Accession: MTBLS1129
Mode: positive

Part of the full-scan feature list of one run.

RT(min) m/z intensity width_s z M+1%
3.33 712.228 7.8e3 5 - -
3.33 907.218 5.5e3 3 - -
3.33 850.063 5.4e3 2 - -
3.33 714.061 5.3e3 3 - -
3.33 819.346 5.1e3 2 - -
3.33 907.025 4.9e3 3 - -
3.33 944.067 4.9e3 5 - -
3.33 943.955 4.6e3 2 - -
3.33 906.838 4.5e3 3 - -
3.33 708.305 4.1e3 3 - -
3.33 907.428 4.0e3 2 - -
3.33 758.567 3.6e3 12 - -
3.34 705.647 1.0e4 3 - -
3.34 846.672 4.6e3 4 - -
3.34 943.967 3.4e3 3 - -
3.34 858.411 1.5e4 2 - -
3.34 651.288 1.2e4 4 - -
3.34 715.344 9.4e3 2 3 100
3.34 858.819 7.5e3 2 - -
3.34 859.012 6.1e3 2 - -
3.34 944.181 5.7e3 4 - -
3.34 819.666 3.9e3 2 - -
3.34 866.198 3.9e3 2 - -
3.34 721.837 3.6e3 2 - -
3.34 708.551 3.2e3 2 - -
3.35 746.357 2.1e4 3 3 121
3.35 240.150 1.9e4 2 - -
3.35 858.615 1.1e4 2 - -
3.35 858.209 1.1e4 2 - -
3.35 896.226 1.1e4 3 - -
3.35 846.471 9.9e3 3 - -
3.35 715.508 9.6e3 2 3 82
3.35 752.848 8.1e3 2 - -
3.35 903.415 7.3e3 2 - -
3.35 752.680 6.6e3 2 3 85
3.35 903.014 6.4e3 2 - -
3.35 903.612 5.7e3 2 - -
3.35 848.163 4.9e3 3 - -
3.35 895.423 2.2e4 2 1 27
3.35 896.024 1.8e4 2 - -
3.35 746.854 1.7e4 2 - -
3.35 940.296 1.1e4 4 - -
3.35 895.224 9.2e3 2 - -
3.35 746.189 8.6e3 2 - -
3.35 903.209 8.0e3 2 - -
3.35 846.570 7.9e3 4 - -
3.35 694.169 7.8e3 2 - -
3.35 832.594 7.7e3 3 - -
3.35 694.002 6.4e3 2 3 84
3.35 753.181 4.9e3 2 - -
3.36 870.009 2.0e4 2 - -
3.36 725.516 9.6e3 3 - -
3.36 832.798 8.7e3 2 - -
3.36 690.621 8.4e3 2 3 78
3.36 832.996 7.7e3 3 - -
3.36 527.955 7.0e3 2 - -
3.36 833.200 5.4e3 2 - -
3.36 680.638 5.0e3 2 2 91
3.36 850.165 4.5e3 2 - -
3.36 877.805 4.3e3 2 - -
3.36 832.399 4.0e3 2 1 65
3.36 870.213 1.7e4 2 - -
3.36 725.178 1.7e4 2 - -
3.36 725.346 1.6e4 2 - -
3.36 869.812 1.5e4 2 - -
3.36 870.413 1.4e4 2 - -
3.36 870.610 7.5e3 2 - -
3.36 869.609 7.4e3 2 - -
3.36 703.268 7.3e3 2 - -
3.36 725.680 6.0e3 1 - -
3.36 877.598 5.7e3 2 - -
3.36 680.887 5.3e3 3 - -
3.36 731.502 5.3e3 2 - -
3.36 724.845 5.3e3 2 1 63
3.36 703.938 5.1e3 2 - -
3.36 528.207 4.9e3 2 - -
3.36 944.403 4.4e3 5 - -
3.36 731.336 3.7e3 1 - -
3.36 878.000 3.4e3 1 - -
3.37 942.394 1.5e4 2 2 79
3.37 641.249 8.1e3 2 3 95
3.37 481.443 3.4e3 2 - -
3.37 594.547 8.4e3 2 - -
3.37 594.295 6.1e3 2 2 88
3.37 792.396 3.9e3 3 - -
3.37 481.189 3.9e3 2 2 75
3.37 628.599 3.5e3 2 3 100
3.38 729.182 3.9e3 2 - -
3.38 279.092 7.6e3 2 - -
3.38 589.324 5.2e3 2 - -
3.38 709.152 3.3e3 1 - -
3.39 726.916 1.6e4 2 2 46
3.39 726.669 9.5e3 2 2 136
3.39 830.674 6.2e3 2 - -
3.39 736.399 5.8e3 2 - -
3.39 969.220 3.8e3 2 - -
3.39 257.979 3.7e3 3 - -
3.39 830.352 7.4e3 1 - -
3.39 997.507 4.2e3 2 - -
3.39 922.614 3.9e3 3 - -
3.40 881.228 1.8e4 3 - -
3.40 830.759 4.6e3 5 - -
3.40 809.914 3.9e3 2 - -
3.40 268.083 3.8e3 2 - -
3.40 993.558 3.4e3 2 - -
3.40 648.563 3.4e3 2 - -
3.41 881.280 1.8e4 5 - -
3.41 991.630 1.2e4 5 - -
3.41 933.354 9.4e3 3 - -
3.41 991.757 5.7e3 4 - -
3.41 583.086 4.3e3 3 - -
3.41 810.432 4.2e3 2 - -
3.41 655.341 4.1e3 2 - -
3.41 648.764 3.9e3 2 - -
3.41 744.677 3.7e3 2 - -
3.41 933.240 1.7e4 3 - -
3.41 881.448 1.1e4 3 - -
3.41 880.164 3.5e3 3 - -
3.41 744.922 3.3e3 2 - -
3.42 583.293 5.0e3 3 - -
3.42 628.312 3.4e3 2 - -
3.42 772.200 6.6e3 2 - -
3.42 615.327 6.2e3 2 - -
3.42 922.986 6.0e3 2 - -
3.42 771.999 5.1e3 2 - -
3.42 772.599 3.9e3 3 - -
3.43 203.064 1.1e4 3 1 14
3.43 805.391 1.7e4 2 - -
3.43 805.186 1.3e4 2 1 18
3.43 805.588 1.1e4 2 - -
3.43 805.796 1.0e4 2 - -
3.43 849.984 6.5e3 2 - -
3.43 873.938 6.1e3 2 2 88
3.43 804.987 6.0e3 2 1 75
3.43 850.191 5.6e3 2 - -
3.43 708.661 5.6e3 2 2 63
3.43 708.827 4.8e3 2 3 73
3.43 772.407 4.0e3 3 - -
3.44 843.000 1.6e4 2 - -
3.44 842.199 1.1e4 2 - -
3.44 843.204 9.6e3 2 - -
3.44 850.386 5.2e3 2 - -
3.44 812.781 3.3e3 2 - -
3.45 615.507 9.7e3 2 1 24
3.46 615.699 1.6e4 3 - -
3.46 615.902 1.6e4 2 - -
3.46 769.373 9.3e3 2 2 51
3.46 616.102 9.1e3 3 - -
3.46 769.625 7.8e3 2 - -
3.46 616.303 5.4e3 2 - -
3.46 760.584 4.2e3 14 - -
3.46 513.249 4.0e3 3 - -
3.46 273.958 3.5e3 2 - -
3.47 562.917 4.8e3 2 - -
3.47 724.853 3.9e3 2 - -
3.47 835.007 1.0e4 3 - -
3.47 834.610 7.5e3 2 - -
3.47 563.319 6.2e3 2 - -
3.47 563.117 6.0e3 3 - -
3.47 756.199 5.7e3 3 - -
3.47 469.437 5.3e3 2 - -
3.47 755.699 5.2e3 2 3 124
3.47 563.517 4.3e3 2 - -
3.47 703.897 3.7e3 2 - -
3.47 907.431 3.3e3 3 - -
3.48 834.999 8.4e3 3 - -
3.48 834.414 8.4e3 2 - -
3.48 304.249 7.9e3 2 - -
3.48 906.836 6.0e3 2 - -
3.48 907.034 6.0e3 2 - -
3.48 835.228 5.3e3 4 - -
3.48 906.631 4.4e3 2 - -
3.48 907.242 4.3e3 2 - -
3.48 723.938 4.1e3 3 - -
3.48 126.994 3.4e3 3 - -
3.48 720.794 4.7e3 2 2 85
3.48 835.159 4.4e3 3 - -
3.48 701.825 4.0e3 2 2 74
3.48 808.810 3.7e3 2 - -
3.48 881.621 3.5e3 3 - -
3.48 833.924 3.4e3 2 - -
3.49 808.996 5.4e3 2 - -
3.49 734.518 4.9e3 2 - -
3.49 809.204 3.8e3 3 - -
3.49 734.355 3.6e3 2 3 136
3.49 359.104 4.1e3 2 - -
3.50 331.209 8.3e3 4 - -
3.51 98.985 5.2e3 2 - -
3.52 316.055 1.9e4 1 - -
3.52 198.942 1.7e4 1 - -
3.52 229.144 4.0e3 2 - -
3.52 279.092 7.5e3 5 - -
3.52 239.966 7.5e3 14 - -
3.52 991.510 4.3e3 3 - -
3.53 126.990 3.8e3 8 - -
3.54 171.149 1.3e4 2 - -
3.54 882.887 1.2e4 2 2 87
3.54 601.581 9.6e3 2 3 84
3.54 763.925 3.4e3 2 - -
3.54 620.255 5.7e3 2 2 67
